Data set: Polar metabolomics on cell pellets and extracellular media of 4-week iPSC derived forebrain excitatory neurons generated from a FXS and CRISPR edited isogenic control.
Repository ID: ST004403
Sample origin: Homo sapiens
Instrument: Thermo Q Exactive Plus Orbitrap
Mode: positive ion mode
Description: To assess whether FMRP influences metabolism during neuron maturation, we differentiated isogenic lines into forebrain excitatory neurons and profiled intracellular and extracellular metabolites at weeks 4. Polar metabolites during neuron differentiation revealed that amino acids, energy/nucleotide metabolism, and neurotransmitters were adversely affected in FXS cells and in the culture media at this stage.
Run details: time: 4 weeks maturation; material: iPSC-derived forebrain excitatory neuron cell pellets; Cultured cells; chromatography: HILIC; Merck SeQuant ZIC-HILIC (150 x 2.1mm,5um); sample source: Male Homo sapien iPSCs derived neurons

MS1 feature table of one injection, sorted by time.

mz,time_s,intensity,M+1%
123.067,685,4.0e4,-
211.108,685,3.7e4,-
369.250,687,1.8e5,-
185.129,687,1.3e5,-
354.206,687,7.0e4,-
275.038,687,5.2e4,-
314.269,687,4.8e4,-
191.180,687,4.3e4,-
179.118,687,4.0e4,-
240.143,687,3.3e4,-
140.021,687,3.0e4,-
144.982,688,6.6e5,-
424.102,688,1.1e5,-
158.922,688,9.5e4,-
167.154,688,5.1e4,-
221.074,688,4.9e4,-
270.148,688,4.9e4,-
107.086,688,4.7e4,-
112.040,688,3.5e4,-
115.087,690,8.9e5,6
70.066,690,6.0e5,-
303.921,690,1.1e5,-
177.087,690,9.8e4,-
177.061,690,5.5e4,-
150.055,690,3.5e4,-
195.088,691,4.2e4,-
156.070,691,4.2e4,-
123.081,691,3.7e4,-
228.171,691,3.5e4,-
357.249,693,9.2e4,-
707.166,693,4.4e4,-
365.207,693,4.1e4,-
185.165,693,3.5e4,-
214.217,693,3.3e4,-
252.159,693,3.1e4,-
195.113,694,4.0e4,-
232.170,694,3.9e4,-
88.079,694,3.9e4,-
458.848,694,3.4e4,-
198.088,694,3.3e4,-
71.069,696,5.3e4,-
133.086,696,4.0e4,-
200.165,696,3.3e4,-
102.067,697,5.4e4,-
166.123,697,5.0e4,-
285.181,697,3.5e4,-
406.145,699,6.2e4,-
236.899,699,5.0e4,-
160.116,699,4.0e4,-
84.056,699,3.9e4,-
285.200,699,3.5e4,-
133.076,699,3.5e4,-
83.050,699,3.4e4,-
192.102,699,2.9e4,-
189.135,700,1.2e5,-
244.033,700,7.4e4,-
130.123,700,4.7e4,-
134.081,700,3.3e4,-
137.984,701,6.9e4,-
117.091,701,4.2e4,-
107.071,701,3.9e4,-
105.070,701,3.5e4,-
185.184,701,3.2e4,-
358.233,701,3.0e4,-
212.212,703,5.0e4,-
195.088,703,3.6e4,-
188.092,703,3.0e4,-
180.904,704,1.1e5,-
204.008,704,4.8e4,-
235.181,704,4.0e4,-
88.079,704,3.5e4,-
161.129,706,3.3e5,-
157.170,706,1.3e5,-
359.916,706,5.2e4,-
272.186,706,4.7e4,-
164.092,706,3.5e4,-
118.087,707,1.1e6,-
243.158,707,1.0e5,-
280.984,707,6.0e4,-
314.269,707,3.9e4,-
144.102,709,2.3e5,-
156.991,709,7.7e4,-
164.082,709,4.8e4,-
151.035,709,4.5e4,-
164.107,709,3.7e4,-
173.092,709,3.2e4,-
523.998,710,1.9e5,-
545.980,710,5.3e4,-
172.112,710,5.1e4,-
114.105,710,3.8e4,-
212.088,710,3.5e4,-
128.954,712,4.2e5,-
175.144,712,9.8e4,-
153.077,712,4.0e4,-
261.952,712,3.9e4,-
142.948,713,7.7e5,-
178.086,713,4.8e4,-
194.154,713,3.8e4,-
118.087,715,1.1e6,-
400.244,715,6.3e4,-
